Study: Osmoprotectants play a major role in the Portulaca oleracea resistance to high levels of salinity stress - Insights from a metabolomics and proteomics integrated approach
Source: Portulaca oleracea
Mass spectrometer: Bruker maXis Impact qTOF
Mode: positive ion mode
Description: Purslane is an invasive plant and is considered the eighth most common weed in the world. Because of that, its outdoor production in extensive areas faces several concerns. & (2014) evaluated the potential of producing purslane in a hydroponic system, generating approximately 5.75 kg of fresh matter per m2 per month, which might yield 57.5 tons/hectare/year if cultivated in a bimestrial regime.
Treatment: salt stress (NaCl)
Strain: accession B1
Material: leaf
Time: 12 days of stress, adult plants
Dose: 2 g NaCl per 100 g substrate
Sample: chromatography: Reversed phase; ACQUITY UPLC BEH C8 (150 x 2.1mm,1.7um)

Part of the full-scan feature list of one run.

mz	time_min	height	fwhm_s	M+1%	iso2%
331.922	0.71	8.3e2	15	-	-
287.235	0.71	8.0e2	6	-	-
324.153	0.72	8.4e2	7	-	-
620.809	0.72	7.3e2	5	-	-
433.331	0.74	7.3e2	3	-	-
431.241	0.75	1.1e3	11	-	-
300.894	0.75	1.0e3	12	-	-
751.530	0.75	7.9e2	5	-	-
436.278	0.76	8.4e2	4	-	-
839.101	0.76	7.9e2	2	-	-
424.896	0.77	1.3e3	24	-	-
867.619	0.77	7.6e2	7	-	-
984.206	0.77	7.3e2	5	-	-
524.863	0.79	7.3e2	4	-	-
373.933	0.79	1.0e3	38	-	-
758.883	0.80	8.4e2	10	-	-
461.362	0.80	8.2e2	5	-	-
587.357	0.81	1.3e3	5	-	-
430.911	0.81	1.1e3	31	-	-
777.897	0.81	8.2e2	3	-	-
432.280	0.82	7.8e2	6	-	-
780.557	0.82	7.4e2	7	-	-
378.902	0.83	7.8e2	5	-	-
838.597	0.84	7.8e2	3	-	-
473.828	0.86	1.3e3	57	-	-
299.873	0.87	1.2e3	15	-	-
382.301	0.87	8.6e2	3	-	-
353.266	0.87	8.6e2	14	-	-
896.639	0.88	7.9e2	6	-	-
867.621	0.89	9.3e2	4	-	-
810.079	0.89	8.2e2	5	-	-
475.829	0.92	7.6e2	2	-	-
492.839	0.93	1.0e3	16	-	-
489.807	0.93	1.0e3	3	-	-
350.117	0.93	9.9e2	4	-	-
643.235	0.93	8.8e2	3	-	-
681.493	0.93	7.8e2	4	-	-
510.850	0.93	8.2e2	7	-	-
421.354	0.93	7.3e2	3	-	-
311.109	0.94	1.4e3	3	-	-
